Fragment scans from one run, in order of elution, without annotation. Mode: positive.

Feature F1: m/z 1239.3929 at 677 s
[133.0853, 11], [177.1115, 7], [195.1211, 8], [239.1489, 10], [245.2254, 8], [263.2365, 18], [307.2632, 100], [308.2667, 23], [1237.8615, 23], [1239.3932, 82]

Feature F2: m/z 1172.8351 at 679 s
[133.0867, 10], [195.1225, 5], [245.2280, 11], [263.2386, 21], [264.2422, 5], [307.2631, 100], [308.2668, 22], [309.2740, 5], [1170.8413, 5], [1172.8457, 52]

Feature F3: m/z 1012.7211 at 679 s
[133.0859, 10], [245.2260, 7], [263.2373, 13], [307.2637, 100], [308.2669, 21], [833.4685, 8], [1009.6998, 6], [1010.0327, 8], [1010.3620, 6], [1012.7361, 21]

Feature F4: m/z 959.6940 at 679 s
[133.0845, 9], [263.2362, 11], [307.2634, 100], [308.2659, 22], [309.2773, 6], [443.3867, 13], [516.4404, 24], [955.9962, 8], [956.3302, 6], [959.7059, 32]

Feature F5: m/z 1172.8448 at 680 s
[89.0615, 5], [133.0867, 12], [177.1120, 5], [245.2270, 12], [263.2371, 22], [307.2639, 100], [308.2682, 25], [309.2725, 5], [1170.8217, 5], [1172.8433, 48]

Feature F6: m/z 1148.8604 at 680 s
[133.0870, 10], [245.2260, 8], [263.2370, 16], [281.2479, 4], [307.2640, 100], [308.2672, 19], [309.2721, 7], [1051.6713, 6], [1052.6708, 4], [1127.6395, 3]

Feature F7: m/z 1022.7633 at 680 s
[133.0856, 10], [177.1125, 8], [263.2378, 12], [307.2636, 100], [308.2662, 22], [833.4734, 10], [1019.7056, 11], [1020.0396, 17], [1020.3669, 15], [1020.7031, 12]

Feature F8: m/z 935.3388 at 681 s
[89.0609, 6], [133.0860, 12], [177.1113, 6], [245.2291, 9], [263.2379, 11], [307.2634, 100], [308.2664, 20], [309.2751, 6], [931.9809, 9], [932.3132, 10]

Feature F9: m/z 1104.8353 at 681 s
[133.0865, 12], [177.1120, 7], [245.2256, 9], [263.2375, 16], [307.2627, 100], [308.2659, 20], [309.2791, 10], [1102.0847, 7], [1102.4205, 8], [1102.7543, 10]

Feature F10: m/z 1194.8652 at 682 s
[133.0871, 7], [195.1233, 4], [245.2263, 12], [246.2304, 5], [263.2382, 18], [264.2407, 4], [307.2634, 100], [308.2685, 25], [309.2776, 7], [1194.8593, 60]

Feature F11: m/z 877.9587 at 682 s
[133.0859, 12], [165.0912, 83], [166.0944, 10], [263.2373, 22], [307.2633, 100], [308.2651, 28], [428.3677, 11], [429.3745, 42], [430.3766, 10], [877.9540, 59]

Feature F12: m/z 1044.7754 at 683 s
[133.0864, 10], [263.2372, 15], [307.2635, 100], [308.2674, 22], [309.2770, 9], [877.4961, 8], [1040.7715, 8], [1041.2838, 13], [1041.7781, 10], [1043.0565, 8]

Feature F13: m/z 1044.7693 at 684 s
[133.0888, 10], [245.2274, 13], [263.2375, 15], [307.2641, 100], [308.2672, 29], [309.2751, 9], [877.4989, 7], [1040.7682, 7], [1041.2756, 14], [1041.7874, 7]

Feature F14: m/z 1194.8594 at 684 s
[133.0854, 9], [239.1476, 4], [245.2263, 9], [263.2380, 27], [264.2419, 5], [307.2628, 100], [308.2658, 29], [761.4754, 4], [1192.8768, 4], [1194.8602, 62]

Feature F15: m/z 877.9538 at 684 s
[133.0855, 13], [165.0914, 87], [166.0950, 12], [245.2271, 13], [263.2379, 12], [307.2641, 100], [308.2657, 24], [429.3723, 38], [430.3758, 16], [877.9572, 67]

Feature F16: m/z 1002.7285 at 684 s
[263.2369, 12], [307.2639, 100], [308.2672, 24], [999.0224, 11], [999.3680, 23], [999.6953, 30], [1000.0333, 23], [1000.3642, 19], [1000.6940, 12], [1002.7252, 27]

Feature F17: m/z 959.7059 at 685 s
[245.2281, 13], [263.2382, 8], [307.2637, 100], [308.2663, 24], [443.3875, 14], [516.4417, 24], [955.6672, 9], [955.9997, 9], [956.3293, 8], [959.7043, 33]

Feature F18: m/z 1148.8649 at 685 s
[133.0849, 8], [177.1126, 5], [245.2258, 9], [263.2375, 20], [307.2636, 100], [308.2682, 23], [309.2793, 8], [1051.6851, 6], [1052.6736, 4], [1146.7819, 5]

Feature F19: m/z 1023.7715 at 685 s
[133.0863, 8], [263.2366, 13], [307.2627, 100], [308.2658, 19], [309.2770, 10], [833.4745, 10], [1020.0385, 13], [1020.3723, 14], [1020.7075, 12], [1021.0461, 9]

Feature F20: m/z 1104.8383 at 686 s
[133.0867, 8], [245.2267, 7], [263.2377, 17], [307.2638, 100], [308.2671, 19], [309.2777, 10], [1102.0837, 6], [1102.4279, 9], [1102.7531, 9], [1103.0964, 6]

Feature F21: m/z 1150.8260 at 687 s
[133.0866, 6], [245.2250, 8], [263.2377, 20], [307.2629, 100], [308.2665, 21], [309.2755, 9], [1051.6794, 10], [1052.6840, 6], [1149.3132, 5], [1150.8326, 65]

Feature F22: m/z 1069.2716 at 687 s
[133.0865, 8], [177.1132, 6], [245.2271, 7], [263.2362, 14], [307.2636, 100], [308.2678, 25], [309.2754, 10], [921.5226, 8], [1065.0604, 7], [1069.2667, 54]

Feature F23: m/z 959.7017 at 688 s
[263.2389, 9], [307.2628, 100], [308.2675, 22], [443.3887, 11], [516.4398, 15], [517.4473, 8], [955.6701, 9], [956.0045, 8], [956.3282, 10], [959.7068, 37]

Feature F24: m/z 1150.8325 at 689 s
[133.0859, 8], [195.1233, 6], [245.2245, 10], [263.2374, 19], [307.2628, 100], [308.2668, 24], [309.2745, 6], [1051.6760, 8], [1149.3171, 6], [1150.8328, 60]

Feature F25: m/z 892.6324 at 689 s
[89.0617, 6], [95.0875, 10], [133.0878, 7], [245.2269, 9], [263.2386, 6], [307.2639, 100], [308.2670, 21], [309.2747, 6], [541.3714, 5], [892.6304, 79]

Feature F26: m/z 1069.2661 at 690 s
[133.0871, 11], [245.2259, 7], [263.2383, 14], [307.2636, 100], [308.2673, 20], [309.2781, 9], [614.3893, 4], [614.8959, 4], [921.5229, 8], [1069.2666, 57]

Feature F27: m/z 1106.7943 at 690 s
[133.0864, 10], [263.2375, 22], [307.2633, 100], [308.2665, 25], [309.2722, 7], [1103.4341, 6], [1103.7865, 13], [1104.2928, 14], [1104.7985, 13], [1106.8053, 52]

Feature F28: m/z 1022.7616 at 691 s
[133.0863, 10], [245.2277, 9], [263.2374, 11], [307.2637, 100], [308.2668, 22], [1019.7047, 11], [1020.0334, 23], [1020.3712, 19], [1020.7094, 16], [1021.0444, 9]

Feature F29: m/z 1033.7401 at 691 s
[133.0857, 10], [245.2269, 9], [263.2361, 15], [307.2635, 100], [308.2655, 26], [309.2745, 10], [1029.7136, 15], [1030.0497, 10], [1030.3870, 7], [1033.7495, 27]

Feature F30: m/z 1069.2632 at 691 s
[133.0875, 12], [177.1125, 6], [245.2267, 9], [263.2384, 18], [307.2631, 100], [308.2661, 23], [309.2758, 11], [614.3969, 6], [921.5233, 7], [1069.2688, 59]

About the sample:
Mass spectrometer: maXis
Method: C18 RP-UHPLC, positive mode, maXis Impact
Run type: blank
Project: GFOP - Food - Plate8 normalLQ
Repository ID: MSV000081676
